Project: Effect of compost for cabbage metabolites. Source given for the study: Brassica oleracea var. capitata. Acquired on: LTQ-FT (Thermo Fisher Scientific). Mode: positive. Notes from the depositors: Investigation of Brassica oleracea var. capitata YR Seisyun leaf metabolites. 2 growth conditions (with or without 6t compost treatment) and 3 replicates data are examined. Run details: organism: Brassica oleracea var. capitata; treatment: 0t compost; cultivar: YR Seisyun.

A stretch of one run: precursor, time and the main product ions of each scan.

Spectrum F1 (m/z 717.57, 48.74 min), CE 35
437.62 19
438.43 34
439.11 37
445.53 15
446.15 15
555.41 100
605.39 49
619.50 53
631.10 13
699.69 21

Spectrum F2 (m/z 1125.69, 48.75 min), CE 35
995.79 5
996.77 7
1038.67 3
1039.72 4
1066.08 13
1066.82 81
1067.69 100
1097.66 3
1106.57 15
1107.72 29

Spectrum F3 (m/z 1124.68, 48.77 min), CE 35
994.59 7
995.61 7
1037.66 3
1038.62 4
1065.69 89
1066.64 100
1095.60 3
1096.75 4
1105.69 21
1106.64 25

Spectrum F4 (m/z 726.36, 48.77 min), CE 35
377.42 44
398.52 29
463.50 23
474.39 22
515.55 39
546.74 51
596.55 38
613.42 100
669.62 55
707.59 83

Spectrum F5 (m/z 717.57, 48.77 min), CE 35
355.09 66
430.17 52
438.23 73
439.18 62
519.59 44
555.46 72
561.05 47
576.37 44
619.42 100
636.05 52

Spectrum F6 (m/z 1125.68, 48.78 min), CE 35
995.62 7
996.61 6
1039.68 4
1065.88 9
1066.80 80
1067.69 100
1096.75 3
1097.77 4
1106.66 16
1107.65 29

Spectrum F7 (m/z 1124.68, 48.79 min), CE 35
994.60 7
995.72 7
1037.66 4
1038.68 3
1065.64 100
1066.62 89
1095.70 3
1096.68 3
1105.65 23
1106.65 23

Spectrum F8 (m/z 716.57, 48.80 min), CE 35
243.29 12
437.25 53
438.11 32
503.07 8
519.33 24
520.44 40
554.41 100
575.55 11
604.96 10
698.27 15

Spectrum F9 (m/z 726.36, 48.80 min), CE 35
235.23 15
340.77 13
532.55 16
596.41 35
609.00 51
613.33 100
614.25 15
627.43 48
681.71 14
708.25 14

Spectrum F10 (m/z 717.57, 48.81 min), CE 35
281.00 34
439.37 29
446.17 23
521.33 47
554.40 29
555.29 100
555.90 19
605.50 45
619.24 32
699.33 30

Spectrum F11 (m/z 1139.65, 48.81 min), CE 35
1010.52 4
1053.55 3
1081.55 100
1111.58 4
1121.61 39

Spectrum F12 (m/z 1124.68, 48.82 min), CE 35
994.60 7
995.59 6
1037.64 4
1038.70 5
1065.65 100
1066.65 99
1095.61 5
1096.62 4
1105.71 25
1106.76 24

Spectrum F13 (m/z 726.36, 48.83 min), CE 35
582.80 15
595.28 12
596.30 100
608.29 66
609.30 37
613.22 78
614.22 51
627.34 31
707.25 19
708.24 80

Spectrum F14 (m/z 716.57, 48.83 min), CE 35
253.41 15
429.30 18
437.16 100
438.28 86
519.25 56
520.24 92
521.29 56
544.34 16
554.44 83
698.52 18

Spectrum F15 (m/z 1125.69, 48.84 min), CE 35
995.54 6
996.62 5
1038.70 3
1039.65 3
1066.58 100
1067.65 75
1096.61 4
1097.73 3
1106.64 22
1107.66 20

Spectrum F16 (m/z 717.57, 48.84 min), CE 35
281.28 16
304.13 18
377.35 16
521.49 16
555.12 100
605.14 16
607.37 17
619.36 92
653.61 19
685.29 20

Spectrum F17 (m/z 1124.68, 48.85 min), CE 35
994.61 5
995.66 6
1038.66 4
1065.64 52
1066.62 100
1096.67 4
1105.66 10
1106.62 27

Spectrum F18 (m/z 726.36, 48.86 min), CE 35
579.29 24
595.50 35
596.27 66
608.23 46
609.23 49
613.38 100
614.63 48
627.46 39
707.19 73
708.25 59

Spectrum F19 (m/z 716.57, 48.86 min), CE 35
437.32 68
438.33 100
439.18 9
519.25 49
520.31 68
554.38 61
575.47 16
596.25 9
629.29 10
698.61 18

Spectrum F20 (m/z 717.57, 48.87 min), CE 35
342.11 29
438.34 27
439.16 50
521.50 34
554.65 17
555.53 100
588.92 18
605.57 54
619.33 47
699.53 22

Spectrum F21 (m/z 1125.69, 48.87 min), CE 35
995.60 7
996.66 6
1038.68 3
1039.75 4
1065.75 8
1066.66 82
1067.61 100
1097.78 5
1106.65 20
1107.67 26

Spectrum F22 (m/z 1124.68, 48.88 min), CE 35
994.62 5
995.56 8
1037.56 3
1038.63 4
1065.61 84
1066.61 100
1095.68 3
1096.63 3
1105.65 21
1106.64 27

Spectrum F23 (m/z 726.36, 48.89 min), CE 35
461.30 13
596.49 45
608.41 34
609.13 30
613.48 100
614.69 13
626.51 16
627.41 30
640.67 14
676.25 14

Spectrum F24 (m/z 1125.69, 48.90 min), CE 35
995.69 7
996.71 6
1038.67 3
1039.59 4
1066.64 100
1067.64 94
1096.64 3
1097.72 3
1106.68 23
1107.66 23

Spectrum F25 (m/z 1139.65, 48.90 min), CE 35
1010.64 5
1053.62 3
1081.59 100
1111.57 2
1121.65 37

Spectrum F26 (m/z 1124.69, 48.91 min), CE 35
994.57 6
995.65 6
1037.67 2
1038.66 4
1065.64 69
1066.61 100
1095.63 3
1096.74 3
1105.64 17
1106.62 23

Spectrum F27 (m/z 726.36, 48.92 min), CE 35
371.28 11
595.56 15
596.46 19
609.25 39
613.42 100
627.40 47
667.15 10
707.32 31
708.26 37
709.06 12

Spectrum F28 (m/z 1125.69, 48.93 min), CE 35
995.66 6
996.68 6
1038.90 3
1039.78 3
1066.61 100
1067.66 70
1096.64 3
1097.71 3
1106.65 24
1107.65 19

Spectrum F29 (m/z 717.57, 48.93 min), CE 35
438.33 87
439.27 100
505.43 34
521.53 73
554.45 48
555.45 66
605.60 31
619.30 73
673.45 38
689.46 43

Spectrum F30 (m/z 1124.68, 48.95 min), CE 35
994.55 8
995.64 6
1037.61 3
1038.58 4
1065.67 98
1066.65 100
1095.59 4
1096.64 4
1105.72 26
1106.64 25
